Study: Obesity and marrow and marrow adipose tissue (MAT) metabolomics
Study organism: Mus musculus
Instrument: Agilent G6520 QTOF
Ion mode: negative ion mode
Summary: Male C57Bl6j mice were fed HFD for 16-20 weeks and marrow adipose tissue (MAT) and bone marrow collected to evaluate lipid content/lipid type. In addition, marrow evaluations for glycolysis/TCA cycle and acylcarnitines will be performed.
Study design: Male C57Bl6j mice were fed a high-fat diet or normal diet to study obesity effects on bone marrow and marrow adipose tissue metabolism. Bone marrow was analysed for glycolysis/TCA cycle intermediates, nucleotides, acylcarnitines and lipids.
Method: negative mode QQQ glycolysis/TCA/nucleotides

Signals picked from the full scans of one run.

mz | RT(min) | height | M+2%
148.043 | 3.93 | 5.4e3 | -
369.228 | 3.93 | 5.2e3 | -
115.047 | 3.93 | 4.9e3 | -
460.187 | 3.93 | 3.6e3 | -
499.295 | 3.95 | 5.2e3 | -
391.210 | 3.95 | 3.3e3 | -
367.210 | 3.97 | 8.2e3 | -
497.281 | 3.98 | 3.3e3 | -
137.024 | 4.08 | 1.1e4 | -
465.251 | 4.08 | 3.8e3 | -
114.056 | 4.15 | 4.1e4 | -
343.213 | 4.16 | 6.6e3 | -
197.068 | 4.16 | 6.0e3 | -
294.063 | 4.18 | 1.6e4 | 5
520.288 | 4.18 | 8.2e3 | -
511.302 | 4.21 | 3.8e3 | -
448.307 | 4.23 | 7.1e4 | 5
246.008 | 4.23 | 7.8e3 | -
115.052 | 4.23 | 4.2e3 | -
506.266 | 4.23 | 3.6e3 | -
292.072 | 4.25 | 2.2e4 | -
242.080 | 4.25 | 1.8e4 | -
377.087 | 4.25 | 5.6e3 | -
158.061 | 4.31 | 3.6e3 | -
130.085 | 4.33 | 4.6e3 | -
217.084 | 4.33 | 3.9e3 | -
117.056 | 4.36 | 1.5e4 | -
347.243 | 4.36 | 4.4e3 | -
316.117 | 4.38 | 7.3e3 | -
391.285 | 4.40 | 7.3e3 | 7
178.050 | 4.61 | 9.1e3 | -
263.104 | 4.65 | 2.0e4 | -
180.066 | 4.74 | 2.7e4 | -
464.301 | 4.78 | 5.2e3 | -
103.039 | 4.81 | 8.3e3 | -
508.287 | 4.81 | 4.9e3 | -
174.088 | 4.88 | 1.6e4 | -
131.082 | 4.98 | 1.0e4 | -
124.007 | 5.03 | 2.1e4 | -
121.029 | 5.06 | 4.9e3 | -
146.065 | 5.09 | 5.5e3 | -
127.051 | 5.16 | 6.1e3 | -
145.061 | 5.18 | 7.7e4 | -
118.051 | 5.18 | 1.2e4 | -
203.020 | 5.24 | 9.6e3 | -
205.017 | 5.24 | 3.7e3 | -
247.041 | 5.26 | 4.9e3 | -
135.044 | 5.47 | 3.8e3 | -
248.973 | 5.57 | 9.4e3 | -
270.976 | 5.57 | 3.7e3 | -
187.042 | 5.61 | 3.1e4 | -
186.045 | 5.66 | 8.3e3 | -
141.017 | 6.05 | 7.4e3 | -
116.972 | 6.14 | 5.2e3 | -
94.925 | 6.52 | 9.9e3 | -
103.040 | 6.52 | 7.2e3 | -
1087.222 | 6.64 | 3.3e3 | -
912.342 | 6.68 | 5.7e3 | -
825.403 | 6.68 | 4.6e3 | -
822.410 | 6.68 | 3.6e3 | -
736.467 | 6.72 | 9.2e3 | -
910.347 | 6.72 | 6.0e3 | -
1086.223 | 6.72 | 5.0e3 | -
740.461 | 6.78 | 4.1e3 | -
217.031 | 6.82 | 3.5e3 | -
794.425 | 6.88 | 1.9e4 | -
734.471 | 6.88 | 7.4e3 | -
854.382 | 6.88 | 6.9e3 | -
883.363 | 6.90 | 4.3e3 | -
853.385 | 6.90 | 4.3e3 | -
914.338 | 6.90 | 4.1e3 | -
911.345 | 6.90 | 4.0e3 | -
792.429 | 6.92 | 1.4e4 | -
738.464 | 6.92 | 7.2e3 | -
506.628 | 6.92 | 5.3e3 | -
823.409 | 6.92 | 5.2e3 | -
882.365 | 6.92 | 4.5e3 | -
999.283 | 6.92 | 3.7e3 | -
851.392 | 6.92 | 3.3e3 | -
1032.252 | 6.93 | 4.6e3 | -
442.678 | 6.95 | 1.0e4 | -
674.516 | 6.95 | 4.5e3 | -
855.381 | 6.95 | 3.6e3 | -
998.288 | 6.95 | 3.5e3 | -
790.433 | 6.97 | 5.9e3 | -
765.447 | 6.97 | 5.3e3 | -
824.406 | 6.97 | 5.3e3 | -
764.449 | 6.97 | 4.3e3 | -
941.322 | 6.97 | 3.9e3 | -
1000.280 | 6.97 | 3.7e3 | -
676.511 | 6.98 | 1.0e4 | -
970.301 | 7.00 | 7.5e3 | -
940.325 | 7.00 | 3.5e3 | -
796.422 | 7.02 | 1.7e4 | -
1028.259 | 7.02 | 7.7e3 | -
680.505 | 7.02 | 7.5e3 | -
852.386 | 7.02 | 6.9e3 | -
1026.263 | 7.02 | 6.2e3 | -
766.447 | 7.02 | 5.4e3 | -
850.392 | 7.02 | 4.2e3 | -
881.368 | 7.02 | 4.0e3 | -
884.362 | 7.02 | 4.0e3 | -
732.475 | 7.02 | 3.3e3 | -
92.928 | 7.03 | 1.6e4 | -
620.548 | 7.03 | 9.4e3 | -
649.529 | 7.03 | 4.9e3 | -
800.417 | 7.03 | 4.7e3 | -
856.379 | 7.03 | 4.1e3 | -
650.529 | 7.03 | 4.1e3 | -
969.305 | 7.03 | 3.9e3 | -
682.502 | 7.03 | 3.4e3 | -
504.631 | 7.05 | 1.1e4 | -
1030.255 | 7.05 | 7.4e3 | -
972.297 | 7.05 | 5.9e3 | -
795.426 | 7.05 | 5.6e3 | -
826.403 | 7.05 | 3.7e3 | 36
208.845 | 7.07 | 4.2e3 | -
968.304 | 7.08 | 6.6e3 | -
384.719 | 7.08 | 5.9e3 | -
648.532 | 7.08 | 5.6e3 | -
797.423 | 7.08 | 3.5e3 | -
502.634 | 7.10 | 1.4e4 | -
444.675 | 7.10 | 1.1e4 | -
678.507 | 7.10 | 1.1e4 | -
150.886 | 7.10 | 8.9e3 | -
677.510 | 7.10 | 5.1e3 | -
1088.217 | 7.10 | 4.5e3 | -
1146.178 | 7.10 | 4.3e3 | -
737.466 | 7.10 | 4.2e3 | -
268.801 | 7.12 | 3.6e4 | -
500.637 | 7.12 | 1.1e4 | -
622.546 | 7.12 | 5.8e3 | -
616.554 | 7.12 | 5.2e3 | -
1145.181 | 7.12 | 3.5e3 | -
266.804 | 7.13 | 2.2e4 | -
647.532 | 7.15 | 4.7e3 | -
498.640 | 7.15 | 4.1e3 | -
767.444 | 7.15 | 3.9e3 | 42
880.371 | 7.15 | 3.3e3 | -
560.592 | 7.17 | 1.5e4 | -
326.760 | 7.17 | 1.1e4 | -
558.596 | 7.17 | 1.0e4 | -
618.552 | 7.17 | 1.0e4 | -
798.419 | 7.17 | 9.7e3 | -
272.795 | 7.17 | 7.9e3 | -
210.842 | 7.17 | 5.3e3 | -
1144.185 | 7.17 | 3.9e3 | -
330.754 | 7.17 | 3.7e3 | -
556.599 | 7.17 | 3.5e3 | -
974.294 | 7.17 | 3.5e3 | -
152.883 | 7.18 | 9.1e3 | -
324.763 | 7.20 | 5.7e3 | -
440.681 | 7.20 | 4.2e3 | -
562.590 | 7.22 | 1.4e4 | -
328.757 | 7.27 | 8.4e3 | -
446.672 | 7.27 | 7.3e3 | -
270.798 | 7.28 | 2.3e4 | -
564.586 | 7.28 | 7.7e3 | -
386.716 | 7.28 | 5.8e3 | -
104.036 | 7.46 | 4.9e3 | -
270.976 | 7.46 | 3.8e3 | -
212.021 | 7.53 | 4.2e3 | -
187.042 | 7.56 | 1.1e5 | 13
186.045 | 7.56 | 2.6e4 | -
181.051 | 7.56 | 9.3e3 | -
258.998 | 7.56 | 7.4e3 | -
313.052 | 7.56 | 5.8e3 | -
371.011 | 7.56 | 4.4e3 | -
316.955 | 7.56 | 4.1e3 | -
201.039 | 7.58 | 5.8e4 | -
146.983 | 7.58 | 4.5e4 | 37
221.012 | 7.58 | 1.8e4 | -
103.040 | 7.58 | 1.2e4 | -
119.035 | 7.58 | 9.7e3 | -
89.024 | 7.58 | 6.7e3 | -
215.051 | 7.58 | 6.4e3 | -
280.978 | 7.58 | 5.4e3 | -
335.034 | 7.58 | 3.8e3 | -
168.966 | 7.58 | 3.5e3 | -
392.992 | 7.58 | 3.3e3 | -
171.027 | 7.60 | 1.4e4 | -
193.009 | 7.60 | 5.5e3 | -
275.013 | 7.60 | 4.0e3 | -
240.048 | 7.61 | 6.4e3 | -
128.035 | 7.65 | 6.6e4 | -
154.062 | 7.65 | 3.4e4 | -
185.994 | 7.65 | 7.1e3 | -
210.039 | 7.66 | 3.8e3 | -
150.017 | 7.68 | 3.9e3 | -
614.974 | 7.81 | 4.6e3 | -
590.938 | 7.90 | 3.6e3 | -
509.018 | 7.94 | 5.1e3 | -
105.019 | 7.96 | 3.8e3 | -
362.981 | 8.04 | 4.3e3 | -
656.992 | 8.09 | 3.5e3 | -
574.992 | 8.16 | 8.2e3 | -
116.972 | 8.18 | 2.3e4 | -
305.023 | 8.18 | 1.1e4 | -
598.952 | 8.18 | 6.9e3 | -
614.978 | 8.18 | 5.4e3 | -
402.975 | 8.19 | 4.3e3 | -
468.945 | 8.21 | 6.4e3 | -
638.933 | 8.21 | 3.3e3 | -
141.017 | 8.23 | 9.1e4 | -
328.985 | 8.23 | 1.8e4 | -
410.988 | 8.23 | 1.8e4 | -
246.982 | 8.23 | 1.6e4 | -
59.014 | 8.23 | 1.5e4 | -
345.016 | 8.23 | 1.4e4 | -
492.990 | 8.23 | 1.3e4 | -
387.025 | 8.23 | 9.4e3 | -
516.951 | 8.23 | 9.2e3 | -
427.017 | 8.23 | 8.4e3 | -
320.971 | 8.23 | 5.6e3 | -
263.013 | 8.23 | 5.3e3 | -
181.009 | 8.23 | 5.1e3 | -
574.907 | 8.23 | 5.1e3 | -
368.977 | 8.24 | 1.2e4 | -
532.982 | 8.24 | 1.0e4 | -
508.939 | 8.24 | 6.5e3 | -
492.907 | 8.24 | 5.4e3 | -
469.026 | 8.24 | 5.3e3 | -
550.947 | 8.26 | 5.6e3 | -
118.969 | 8.28 | 8.2e3 | -
223.020 | 8.36 | 6.7e3 | -
304.940 | 8.38 | 7.9e3 | -
622.913 | 8.38 | 3.5e3 | -
532.899 | 8.39 | 3.7e3 | -
386.943 | 8.41 | 8.1e3 | -
426.936 | 8.43 | 6.1e3 | -
450.980 | 8.44 | 1.2e4 | -
556.942 | 8.44 | 5.1e3 | -
598.864 | 8.44 | 3.5e3 | -
410.904 | 8.61 | 5.4e3 | -
434.949 | 8.62 | 9.8e3 | -
474.941 | 8.64 | 6.3e3 | -
540.912 | 8.64 | 4.5e3 | -
286.974 | 8.66 | 1.0e4 | -
516.865 | 8.71 | 3.8e3 | -
450.897 | 8.72 | 4.0e3 | -
344.933 | 8.97 | 5.3e3 | -
135.032 | 9.29 | 1.2e4 | -
222.937 | 9.32 | 4.9e3 | -
191.056 | 9.39 | 1.0e4 | -
392.938 | 9.40 | 6.5e3 | -
352.946 | 9.42 | 8.2e3 | -
458.910 | 9.42 | 4.2e3 | -
824.726 | 9.44 | 3.8e3 | -
434.866 | 9.44 | 3.5e3 | -
376.908 | 9.45 | 4.2e3 | -
368.895 | 9.45 | 3.8e3 | -
326.089 | 9.50 | 6.4e3 | -
195.052 | 9.52 | 4.0e3 | -
179.056 | 9.60 | 7.1e3 | -
557.459 | 9.75 | 2.3e4 | -
310.935 | 9.77 | 5.6e3 | -
246.898 | 9.77 | 4.2e3 | -
204.971 | 9.79 | 7.0e3 | -
328.902 | 9.79 | 4.7e3 | -
181.009 | 9.79 | 4.3e3 | -
270.943 | 9.80 | 7.5e3 | -
555.443 | 9.84 | 3.7e3 | -
262.930 | 9.87 | 4.8e3 | -
188.939 | 9.88 | 6.0e3 | -
228.932 | 9.88 | 4.0e3 | -
286.892 | 9.88 | 3.8e3 | -
151.026 | 9.90 | 5.4e3 | -
294.904 | 9.90 | 3.3e3 | -
561.488 | 9.98 | 3.3e3 | -
559.473 | 10.05 | 8.1e3 | -
173.104 | 10.05 | 5.1e3 | -
577.483 | 10.18 | 5.0e3 | -
575.469 | 10.20 | 1.1e4 | -
573.454 | 10.22 | 8.8e3 | -
574.458 | 10.27 | 3.8e3 | -
284.268 | 10.32 | 3.4e3 | -
595.495 | 10.38 | 1.5e4 | 12
549.454 | 10.40 | 3.9e3 | -
501.396 | 10.45 | 3.7e3 | -
593.480 | 10.60 | 1.9e4 | -
521.422 | 10.68 | 3.5e3 | -
539.432 | 10.71 | 4.8e3 | -
124.015 | 10.80 | 7.2e3 | -
167.021 | 10.81 | 2.0e5 | 1
335.050 | 10.81 | 2.1e4 | -
357.032 | 10.81 | 8.2e3 | -
271.005 | 10.81 | 7.8e3 | -
224.979 | 10.81 | 6.0e3 | -
189.003 | 10.86 | 7.4e3 | -
249.021 | 10.96 | 3.8e3 | -
368.895 | 11.03 | 3.8e3 | -
204.971 | 11.05 | 5.8e3 | -
246.898 | 11.06 | 4.8e3 | -
270.943 | 11.08 | 5.5e3 | -
286.893 | 11.10 | 4.1e3 | -
495.406 | 11.10 | 3.4e3 | 15
473.365 | 11.11 | 4.9e3 | -
310.936 | 11.11 | 4.2e3 | -
352.863 | 11.11 | 3.6e3 | -
228.932 | 11.11 | 3.3e3 | -
188.939 | 11.13 | 5.9e3 | -
238.078 | 11.16 | 1.2e4 | -
256.237 | 11.16 | 4.5e3 | -
239.082 | 11.16 | 3.4e3 | -
591.464 | 11.41 | 6.5e3 | -
493.391 | 11.48 | 4.5e3 | -
445.333 | 11.56 | 2.2e4 | -
491.375 | 11.63 | 4.4e3 | -
447.348 | 11.92 | 7.9e3 | -
537.417 | 11.97 | 1.1e4 | -
145.098 | 12.01 | 5.5e3 | -
538.420 | 12.04 | 4.1e3 | -
449.364 | 12.06 | 4.4e3 | -
225.066 | 12.09 | 5.6e3 | -
224.062 | 12.12 | 2.9e4 | -
168.028 | 12.22 | 8.6e3 | -
315.083 | 12.22 | 3.4e3 | -
204.005 | 12.24 | 4.6e3 | -
463.345 | 12.24 | 3.4e3 | -
146.046 | 12.26 | 3.9e4 | 1
467.376 | 12.26 | 1.4e4 | 10
225.987 | 12.26 | 5.9e3 | -
465.359 | 12.26 | 4.3e3 | -
102.056 | 12.26 | 4.1e3 | -
425.365 | 12.60 | 5.2e3 | -
224.063 | 12.62 | 4.8e3 | -
246.075 | 12.80 | 4.4e3 | -
517.392 | 12.85 | 5.4e3 | -
256.237 | 12.90 | 4.9e3 | -
116.072 | 12.90 | 3.6e3 | -
391.287 | 12.97 | 5.0e3 | -
254.624 | 13.15 | 6.9e3 | -
255.632 | 13.32 | 4.9e3 | -
433.239 | 13.58 | 3.5e3 | -
283.265 | 14.13 | 1.6e4 | -
215.033 | 14.25 | 4.9e3 | -
59.014 | 14.28 | 7.2e3 | -
220.887 | 14.28 | 6.3e3 | -
156.991 | 14.28 | 4.8e3 | -
204.913 | 14.28 | 4.5e3 | -
236.862 | 14.28 | 3.9e3 | -
263.629 | 14.28 | 3.6e3 | -
215.033 | 14.48 | 4.2e3 | -
215.033 | 14.88 | 4.2e3 | -
277.145 | 15.04 | 3.7e4 | -
215.033 | 15.04 | 2.7e4 | -
255.233 | 15.04 | 2.6e4 | -
281.249 | 15.04 | 2.2e4 | -
279.233 | 15.04 | 1.8e4 | -
217.030 | 15.04 | 1.1e4 | -
253.217 | 15.04 | 4.0e3 | -
92.928 | 15.04 | 3.3e3 | -
311.223 | 15.06 | 5.2e3 | -
108.902 | 15.09 | 4.5e3 | -
248.973 | 15.12 | 6.0e4 | -
110.899 | 15.19 | 3.5e3 | -
220.888 | 15.26 | 4.6e3 | -
175.043 | 15.64 | 4.5e3 | -
172.958 | 16.10 | 4.5e3 | -
267.125 | 16.25 | 1.5e4 | -
247.042 | 16.42 | 3.5e3 | -
253.024 | 16.50 | 3.9e3 | -
215.068 | 16.52 | 2.0e4 | -
315.045 | 16.53 | 6.4e4 | -
316.053 | 16.53 | 7.6e3 | -
408.972 | 16.53 | 5.1e3 | -
411.131 | 16.53 | 4.8e3 | -
188.057 | 16.53 | 4.5e3 | -
335.036 | 16.58 | 2.3e4 | -
353.010 | 16.58 | 9.0e3 | -
337.034 | 16.58 | 4.6e3 | -
725.011 | 16.58 | 4.1e3 | 49
507.226 | 16.60 | 1.0e4 | 11
406.979 | 16.60 | 4.9e3 | -
391.004 | 16.60 | 4.3e3 | 50
313.054 | 16.62 | 2.4e5 | -
239.093 | 16.62 | 1.4e4 | -
649.097 | 16.62 | 1.1e4 | -
687.055 | 16.62 | 7.3e3 | -
705.028 | 16.62 | 4.7e3 | 29
740.988 | 16.62 | 4.4e3 | 38
665.073 | 16.63 | 3.1e4 | 36
627.115 | 16.63 | 3.0e4 | 42
352.014 | 16.63 | 1.1e4 | -
704.032 | 16.63 | 5.6e3 | -
190.036 | 16.63 | 3.8e3 | -
336.037 | 16.65 | 6.6e3 | -
156.023 | 16.67 | 9.3e3 | -
1017.088 | 16.67 | 4.1e3 | 61
668.073 | 16.67 | 3.7e3 | -
424.947 | 16.67 | 3.6e3 | -
979.133 | 16.67 | 3.3e3 | -
703.031 | 16.68 | 1.3e4 | -
957.154 | 16.68 | 6.0e3 | -
351.013 | 16.70 | 5.3e4 | -
721.007 | 16.70 | 3.3e3 | -
996.111 | 16.72 | 4.3e3 | 37
683.050 | 16.73 | 8.2e3 | -
958.156 | 16.73 | 3.9e3 | -
644.095 | 16.75 | 2.8e4 | -
